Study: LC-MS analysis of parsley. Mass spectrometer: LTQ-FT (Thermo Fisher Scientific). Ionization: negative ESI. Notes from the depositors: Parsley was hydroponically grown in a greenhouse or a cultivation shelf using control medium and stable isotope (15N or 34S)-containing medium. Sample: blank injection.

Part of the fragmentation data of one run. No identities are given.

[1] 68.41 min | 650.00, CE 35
"m/z","интенсивность"
"355.67","118"
"398.96","92"
"423.35","95"
"493.22","95"
"506.20","152"
"523.39","80"
"531.61","113"
"560.06","103"
"566.03","87"
"567.95","87"
"589.47","161"
"597.48","91"
"604.22","999"
"605.19","98"
"613.35","185"
"614.27","159"
"621.85","281"
"632.48","155"

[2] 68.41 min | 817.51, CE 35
"m/z","интенсивность"
"291.19","107"
"417.03","60"
"454.81","59"
"503.30","72"
"513.23","77"
"537.33","999"
"538.42","226"
"555.89","52"
"561.35","220"
"562.56","85"
"579.49","54"
"593.16","54"
"666.63","100"
"710.90","61"
"713.08","77"
"737.64","118"
"778.00","117"
"796.89","68"

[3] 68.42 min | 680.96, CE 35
"m/z","интенсивность"
"218.92","184"
"269.03","543"
"380.85","286"
"382.97","317"
"388.21","183"
"419.15","262"
"536.33","378"
"573.93","235"
"581.20","201"
"616.65","181"
"623.26","283"
"635.00","184"
"637.16","312"
"641.13","506"
"661.06","772"
"662.21","999"
"663.13","231"
"666.66","215"

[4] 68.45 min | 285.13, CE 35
"m/z","интенсивность"
"140.86","41"
"223.22","53"
"225.02","80"
"239.26","55"
"241.31","774"
"249.15","54"
"257.12","113"
"267.08","999"
"269.14","360"
"285.14","66"

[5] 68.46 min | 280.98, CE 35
"m/z","интенсивность"
"97.04","73"
"197.03","40"
"219.12","47"
"223.18","43"
"233.09","55"
"235.10","43"
"236.10","68"
"237.04","578"
"238.98","44"
"263.06","999"
"265.05","789"
"274.97","46"
"280.78","124"

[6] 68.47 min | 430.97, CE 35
"m/z","интенсивность"
"157.15","221"
"168.83","986"
"213.33","336"
"281.09","438"
"317.24","210"
"343.38","209"
"354.46","194"
"357.52","293"
"373.31","227"
"383.99","299"
"385.38","420"
"386.26","583"
"387.17","407"
"388.20","298"
"402.55","309"
"408.69","381"
"412.26","999"
"413.54","875"

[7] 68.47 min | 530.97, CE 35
"m/z","интенсивность"
"168.65","135"
"281.09","999"
"331.17","373"
"379.22","161"
"381.04","221"
"434.19","457"
"442.84","136"
"463.08","233"
"468.58","129"
"471.28","197"
"485.23","284"
"486.22","179"
"494.25","235"
"495.27","405"
"508.35","325"
"511.07","367"
"512.18","180"
"512.94","140"

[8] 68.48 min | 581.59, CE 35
"m/z","интенсивность"
"221.00","228"
"281.01","967"
"330.95","600"
"358.97","350"
"381.11","999"
"382.51","281"
"423.48","413"
"431.14","250"
"433.21","318"
"434.74","241"
"515.75","241"
"520.14","419"
"521.10","229"
"535.03","240"
"545.11","745"
"560.93","327"
"563.51","806"
"564.18","488"

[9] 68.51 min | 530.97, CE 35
"m/z","интенсивность"
"268.12","218"
"280.90","440"
"291.12","217"
"311.19","325"
"331.10","903"
"367.29","210"
"381.30","304"
"434.22","210"
"468.34","293"
"471.17","256"
"484.54","360"
"485.38","849"
"487.27","704"
"494.41","332"
"495.44","414"
"505.00","255"
"506.58","279"
"512.97","999"

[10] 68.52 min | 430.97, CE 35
"m/z","интенсивность"
"160.91","190"
"169.03","752"
"281.01","999"
"340.11","169"
"347.19","242"
"350.50","340"
"363.02","293"
"368.90","250"
"371.06","288"
"384.56","512"
"385.44","793"
"386.27","220"
"387.15","559"
"401.93","173"
"403.06","427"
"412.53","957"
"413.37","779"
"430.90","238"

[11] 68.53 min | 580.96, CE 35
"m/z","интенсивность"
"221.96","261"
"281.09","999"
"314.36","174"
"319.23","341"
"321.17","197"
"330.94","589"
"336.45","146"
"338.59","220"
"430.98","225"
"441.50","143"
"479.31","213"
"491.01","165"
"521.37","448"
"535.20","532"
"536.11","206"
"544.49","151"
"560.94","230"
"562.43","730"

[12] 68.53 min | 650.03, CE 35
"m/z","интенсивность"
"217.08","98"
"313.20","88"
"427.47","132"
"471.94","184"
"525.42","198"
"546.12","274"
"563.53","271"
"571.70","98"
"582.21","119"
"588.58","324"
"596.41","115"
"604.27","999"
"605.46","161"
"606.52","103"
"626.83","180"
"630.88","286"
"632.36","166"
"639.41","180"

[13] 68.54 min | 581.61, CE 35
"m/z","интенсивность"
"231.10","332"
"281.01","999"
"381.06","281"
"413.34","322"
"481.80","335"
"483.17","835"
"484.09","304"
"485.41","875"
"493.08","466"
"505.48","662"
"527.12","457"
"532.23","596"
"533.98","363"
"535.29","816"
"537.51","776"
"538.34","904"
"547.46","278"
"563.06","298"

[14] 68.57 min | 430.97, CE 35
"m/z","интенсивность"
"161.88","297"
"168.86","976"
"229.99","252"
"231.24","393"
"281.08","740"
"284.90","323"
"295.26","217"
"340.31","232"
"357.61","208"
"367.26","519"
"371.28","292"
"372.68","233"
"384.96","697"
"387.45","432"
"402.63","295"
"412.39","697"
"413.44","999"
"415.14","305"

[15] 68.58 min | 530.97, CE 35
"m/z","интенсивность"
"169.03","190"
"219.05","299"
"241.27","265"
"269.18","339"
"281.14","819"
"302.67","201"
"330.53","447"
"336.96","218"
"358.29","319"
"406.17","188"
"413.19","212"
"434.19","750"
"484.64","617"
"487.08","643"
"494.33","517"
"495.39","442"
"511.05","999"
"513.45","596"

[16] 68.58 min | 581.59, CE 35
"m/z","интенсивность"
"220.90","355"
"281.09","410"
"318.94","660"
"330.95","999"
"381.02","606"
"389.56","377"
"469.26","343"
"493.96","492"
"501.71","306"
"515.25","326"
"519.24","493"
"534.79","905"
"537.41","472"
"551.42","346"
"553.02","343"
"555.11","383"
"561.11","879"
"563.45","677"

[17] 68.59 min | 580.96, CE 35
"m/z","интенсивность"
"281.05","279"
"318.68","824"
"331.18","448"
"348.99","215"
"353.30","385"
"361.49","391"
"381.08","999"
"412.11","259"
"449.63","513"
"475.37","382"
"484.30","300"
"484.99","770"
"501.58","327"
"534.30","416"
"534.99","450"
"536.43","376"
"537.42","385"
"552.85","327"

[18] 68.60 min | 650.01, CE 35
"m/z","интенсивность"
"319.06","94"
"452.16","314"
"461.38","171"
"492.32","63"
"534.12","123"
"553.04","213"
"559.79","277"
"561.63","137"
"569.96","137"
"570.62","81"
"581.28","198"
"604.08","999"
"604.71","181"
"614.11","130"
"627.44","96"
"631.22","188"
"632.31","103"
"635.03","77"

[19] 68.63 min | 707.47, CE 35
"m/z","интенсивность"
"277.35","424"
"279.27","999"
"445.16","77"
"469.04","69"
"531.15","47"
"533.30","41"
"622.99","107"
"648.91","56"
"689.02","195"

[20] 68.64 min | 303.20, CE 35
"m/z","интенсивность"
"285.24","999"
"287.23","44"

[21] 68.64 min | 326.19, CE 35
"m/z","интенсивность"
"183.05","798"
"184.12","999"
"184.96","379"
"186.12","115"
"212.43","42"
"255.83","70"
"261.26","69"
"262.33","107"
"281.07","60"
"282.18","73"
"283.32","111"
"307.62","153"
"308.44","49"
"309.69","42"
"326.27","667"

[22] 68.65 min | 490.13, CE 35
"m/z","интенсивность"
"443.68","81"
"444.43","41"
"446.24","50"
"452.21","46"
"454.19","999"

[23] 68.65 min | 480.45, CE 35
"m/z","интенсивность"
"153.20","159"
"169.07","335"
"218.85","144"
"226.80","188"
"231.00","170"
"278.30","262"
"280.95","999"
"331.04","535"
"344.37","163"
"378.09","155"
"409.97","163"
"428.65","164"
"433.92","188"
"435.90","620"
"444.05","450"
"445.02","486"
"461.29","260"
"462.56","486"

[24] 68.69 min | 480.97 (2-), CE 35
"m/z","интенсивность"
"153.12","255"
"169.02","139"
"184.77","131"
"218.91","277"
"245.18","573"
"281.06","920"
"324.37","324"
"331.09","999"
"332.72","134"
"336.90","151"
"413.07","233"
"419.18","150"
"421.43","186"
"434.43","177"
"437.30","574"
"443.14","218"
"463.07","632"
"498.42","170"

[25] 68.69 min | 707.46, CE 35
"m/z","интенсивность"
"277.24","322"
"279.33","999"
"289.43","85"
"355.53","50"
"445.29","204"
"447.68","76"
"475.18","57"
"504.86","68"
"570.80","73"
"631.51","93"
"641.22","41"
"661.23","72"
"663.14","77"
"671.37","109"
"686.75","77"
"690.05","48"
"692.69","131"

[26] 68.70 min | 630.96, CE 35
"m/z","интенсивность"
"330.96","368"
"369.16","999"
"374.19","230"
"430.97","257"
"442.27","207"
"533.64","420"
"551.24","381"
"567.08","644"
"570.28","269"
"584.80","901"
"585.62","300"
"586.42","356"
"589.07","590"
"590.95","690"
"595.17","293"
"610.84","509"
"611.98","281"
"613.04","185"

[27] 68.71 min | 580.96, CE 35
"m/z","интенсивность"
"221.86","338"
"281.12","988"
"331.10","999"
"387.20","298"
"410.12","926"
"425.31","290"
"484.23","686"
"517.54","324"
"518.30","280"
"519.37","367"
"520.16","400"
"520.85","488"
"534.78","857"
"536.53","276"
"543.91","717"
"545.56","391"
"562.49","582"
"563.54","378"

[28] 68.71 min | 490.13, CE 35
"m/z","интенсивность"
"443.88","196"
"446.39","57"
"454.26","999"

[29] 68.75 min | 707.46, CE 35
"m/z","интенсивность"
"277.33","349"
"279.29","999"
"425.27","46"
"444.96","61"
"447.48","55"
"517.93","101"
"535.17","50"
"547.19","85"
"580.78","51"
"640.15","67"
"650.25","68"
"652.27","135"
"657.31","115"
"660.92","88"
"664.13","93"
"687.10","140"
"689.19","180"
"690.16","98"

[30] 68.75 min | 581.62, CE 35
"m/z","интенсивность"
"221.63","254"
"260.89","270"
"265.02","417"
"281.07","678"
"319.22","368"
"331.03","669"
"381.23","595"
"384.87","278"
"442.99","260"
"482.18","287"
"486.33","223"
"487.32","363"
"535.33","999"
"538.13","941"
"561.64","297"
"562.98","679"
"564.14","239"
"569.29","450"

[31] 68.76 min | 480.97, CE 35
"m/z","интенсивность"
"218.90","134"
"281.15","734"
"282.10","134"
"330.93","208"
"352.75","275"
"365.96","177"
"369.40","135"
"386.08","239"
"405.44","115"
"407.20","110"
"417.44","165"
"421.24","121"
"434.35","441"
"435.25","276"
"436.77","562"
"441.13","210"
"445.25","413"
"463.28","999"

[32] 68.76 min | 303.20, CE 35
"m/z","интенсивность"
"285.26","999"

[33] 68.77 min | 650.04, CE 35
"m/z","интенсивность"
"287.12","124"
"340.29","211"
"381.20","99"
"396.39","164"
"500.18","129"
"572.35","119"
"575.96","122"
"603.28","555"
"604.42","999"
"606.61","218"
"612.40","555"
"613.59","206"
"614.31","212"
"627.36","339"
"630.31","260"
"631.16","402"
"632.22","349"
"632.91","169"

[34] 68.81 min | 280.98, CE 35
"m/z","интенсивность"
"151.15","62"
"163.26","61"
"165.14","49"
"213.06","78"
"219.26","42"
"235.22","78"
"237.20","741"
"241.00","48"
"262.12","122"
"263.22","780"
"265.08","999"
"266.29","68"
"281.24","66"

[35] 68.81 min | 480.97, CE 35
"m/z","интенсивность"
"169.08","616"
"219.14","305"
"245.30","198"
"280.88","999"
"317.41","198"
"331.10","599"
"369.69","164"
"382.42","205"
"385.06","248"
"412.90","172"
"419.33","157"
"435.49","212"
"436.37","153"
"437.35","474"
"445.14","296"
"449.22","308"
"462.35","348"
"463.24","313"

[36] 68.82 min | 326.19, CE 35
"m/z","интенсивность"
"182.99","748"
"183.98","999"
"185.05","281"
"186.09","104"
"197.22","46"
"261.37","74"
"262.26","94"
"269.02","47"
"281.71","122"
"306.89","85"
"308.34","85"
"326.25","553"

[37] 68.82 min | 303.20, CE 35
"m/z","интенсивность"
"285.29","999"

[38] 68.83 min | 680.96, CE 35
"m/z","интенсивность"
"225.12","959"
"281.23","999"
"331.14","561"
"344.92","332"
"346.10","344"
"381.04","657"
"393.13","280"
"450.44","563"
"453.39","482"
"513.16","407"
"617.22","611"
"635.31","259"
"636.58","819"
"644.62","385"
"649.90","271"
"658.73","332"
"662.13","600"
"663.19","740"

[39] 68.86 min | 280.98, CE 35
"m/z","интенсивность"
"163.15","52"
"194.85","42"
"209.30","41"
"223.11","58"
"237.16","415"
"261.17","65"
"263.17","573"
"265.09","999"
"277.00","47"

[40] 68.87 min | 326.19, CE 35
"m/z","интенсивность"
"182.99","727"
"183.99","999"
"185.02","531"
"186.08","189"
"197.16","58"
"253.96","58"
"261.32","188"
"262.27","58"
"281.57","71"
"282.62","129"
"306.87","70"
"308.03","43"
"326.29","821"

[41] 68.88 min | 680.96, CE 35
"m/z","интенсивность"
"279.43","422"
"281.06","327"
"285.15","311"
"288.19","850"
"381.14","548"
"431.06","534"
"444.88","356"
"481.08","676"
"563.16","552"
"589.89","416"
"600.49","799"
"620.46","400"
"636.05","999"
"644.42","612"
"645.07","568"
"647.68","441"
"652.91","341"
"660.97","448"

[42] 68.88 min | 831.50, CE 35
"m/z","интенсивность"
"255.41","622"
"278.32","299"
"297.21","196"
"391.40","999"
"452.44","244"
"530.85","479"
"553.55","936"
"571.48","443"
"624.99","459"
"681.13","322"
"740.60","199"
"772.42","177"
"776.49","278"
"787.04","748"
"790.38","216"
"792.91","166"
"812.81","554"
"817.01","197"

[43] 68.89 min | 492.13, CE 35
"m/z","интенсивность"
"293.06","89"
"445.36","470"
"446.29","330"
"454.22","759"
"456.29","999"
"474.24","183"

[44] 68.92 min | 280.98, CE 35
"m/z","интенсивность"
"163.28","77"
"199.18","54"
"209.29","106"
"210.42","85"
"211.23","49"
"219.26","102"
"221.38","51"
"235.26","68"
"235.96","117"
"237.18","700"
"263.11","729"
"265.02","999"
"280.97","120"

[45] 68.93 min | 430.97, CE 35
"m/z","интенсивность"
"168.98","603"
"201.26","151"
"215.32","154"
"275.33","135"
"281.09","999"
"283.17","168"
"325.34","146"
"344.50","147"
"369.12","249"
"371.02","334"
"385.79","307"
"386.71","158"
"394.41","163"
"400.54","217"
"407.90","189"
"412.53","390"
"413.32","307"
"414.10","165"

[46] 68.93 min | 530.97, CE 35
"m/z","интенсивность"
"169.19","133"
"269.06","256"
"280.81","180"
"372.97","116"
"374.63","193"
"381.11","292"
"397.26","172"
"434.22","146"
"441.71","174"
"474.99","121"
"483.46","127"
"485.21","500"
"486.04","185"
"487.37","126"
"492.91","149"
"494.42","207"
"512.04","164"
"513.18","999"

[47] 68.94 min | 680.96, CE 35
"m/z","интенсивность"
"293.20","273"
"341.39","243"
"368.83","325"
"417.33","450"
"423.31","323"
"431.05","777"
"435.24","220"
"461.47","240"
"583.12","307"
"593.43","337"
"613.06","300"
"634.90","999"
"636.24","360"
"644.34","312"
"649.16","652"
"660.65","300"
"662.47","612"
"663.26","400"

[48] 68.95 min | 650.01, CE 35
"m/z","интенсивность"
"278.23","55"
"301.17","69"
"433.69","111"
"446.12","47"
"459.50","184"
"464.83","126"
"517.96","47"
"529.56","165"
"552.20","105"
"559.50","80"
"569.50","111"
"579.46","80"
"595.70","58"
"603.63","154"
"604.46","999"
"606.32","91"
"631.46","437"
"634.91","100"

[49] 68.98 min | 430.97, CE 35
"m/z","интенсивность"
"168.90","400"
"201.10","440"
"281.13","217"
"283.12","194"
"290.28","163"
"359.27","181"
"362.84","155"
"367.99","150"
"370.42","150"
"371.30","185"
"384.15","148"
"385.04","449"
"386.82","287"
"392.34","141"
"394.26","174"
"410.95","181"
"412.17","532"
"413.32","999"

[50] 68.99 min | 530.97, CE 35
"m/z","интенсивность"
"245.27","165"
"258.18","181"
"269.00","236"
"272.09","167"
"281.12","429"
"331.16","752"
"339.21","184"
"340.32","195"
"359.18","218"
"380.83","184"
"381.90","291"
"416.83","163"
"434.33","804"
"494.07","605"
"495.63","420"
"512.32","166"
"513.25","999"
"515.58","186"

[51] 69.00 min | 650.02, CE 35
"m/z","интенсивность"
"297.35","187"
"382.26","164"
"428.16","136"
"429.40","151"
"462.75","233"
"493.99","96"
"520.44","67"
"554.56","142"
"574.43","130"
"577.98","69"
"582.28","67"
"603.92","999"
"604.54","532"
"605.71","208"
"611.72","190"
"613.28","82"
"631.62","340"
"632.41","308"

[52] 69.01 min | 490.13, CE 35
"m/z","интенсивность"
"443.31","77"
"452.25","91"
"454.22","999"
"471.82","57"

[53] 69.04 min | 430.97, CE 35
"m/z","интенсивность"
"168.93","330"
"213.05","101"
"272.51","95"
"281.00","385"
"342.47","141"
"346.56","135"
"371.30","309"
"382.38","168"
"385.11","118"
"386.52","407"
"387.24","210"
"395.31","179"
"408.96","208"
"410.46","167"
"411.11","240"
"412.44","847"
"413.51","999"
"415.35","101"

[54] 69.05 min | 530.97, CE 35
"m/z","интенсивность"
"259.03","225"
"280.93","656"
"329.27","204"
"331.16","999"
"373.39","222"
"380.99","216"
"434.29","950"
"457.24","440"
"465.26","190"
"479.34","210"
"485.18","315"
"485.84","195"
"494.26","437"
"495.04","186"
"511.29","187"
"512.11","401"
"513.07","362"
"515.25","404"

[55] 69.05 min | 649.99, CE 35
"m/z","интенсивность"
"243.33","217"
"303.47","157"
"476.48","426"
"515.39","597"
"531.54","157"
"545.58","366"
"582.13","328"
"585.31","264"
"589.68","136"
"591.61","659"
"592.72","160"
"604.47","999"
"606.51","787"
"608.02","169"
"630.09","290"
"631.61","316"
"634.51","190"
"645.98","161"

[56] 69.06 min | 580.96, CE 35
"m/z","интенсивность"
"274.20","291"
"280.95","561"
"331.34","325"
"339.64","508"
"381.06","929"
"407.29","295"
"431.14","253"
"467.53","283"
"482.39","327"
"483.51","353"
"513.03","271"
"521.30","430"
"535.45","837"
"536.46","247"
"537.44","999"
"540.92","714"
"544.39","496"
"563.50","895"

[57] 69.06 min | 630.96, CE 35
"m/z","интенсивность"
"218.80","282"
"269.09","192"
"281.18","299"
"286.20","246"
"319.22","622"
"325.06","238"
"381.10","368"
"457.34","550"
"475.33","226"
"525.60","196"
"541.21","222"
"550.31","306"
"566.87","232"
"584.32","999"
"586.78","246"
"601.80","193"
"611.33","488"
"613.54","932"

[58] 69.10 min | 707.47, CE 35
"m/z","интенсивность"
"277.29","999"
"279.33","836"
"428.63","43"
"445.34","95"
"447.31","47"
"514.09","80"
"516.98","52"
"531.24","50"
"563.58","69"
"648.02","132"
"660.64","163"
"663.04","80"
"666.14","64"
"670.19","81"
"671.25","92"
"687.27","143"
"688.95","278"
"690.37","57"

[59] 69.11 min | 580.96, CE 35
"m/z","интенсивность"
"222.07","429"
"281.05","999"
"293.12","165"
"331.34","296"
"357.35","141"
"375.50","141"
"380.93","463"
"412.77","221"
"479.68","263"
"499.41","273"
"501.38","223"
"521.79","244"
"534.99","143"
"544.79","137"
"549.57","184"
"552.60","180"
"560.99","200"
"563.20","752"

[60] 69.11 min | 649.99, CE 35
"m/z","интенсивность"
"232.32","215"
"243.99","500"
"343.19","202"
"520.51","236"
"532.97","168"
"547.95","259"
"560.31","439"
"564.26","224"
"581.90","629"
"603.21","311"
"604.52","999"
"605.46","182"
"614.14","443"
"615.08","168"
"629.66","250"
"631.53","434"
"632.39","158"
"633.05","337"
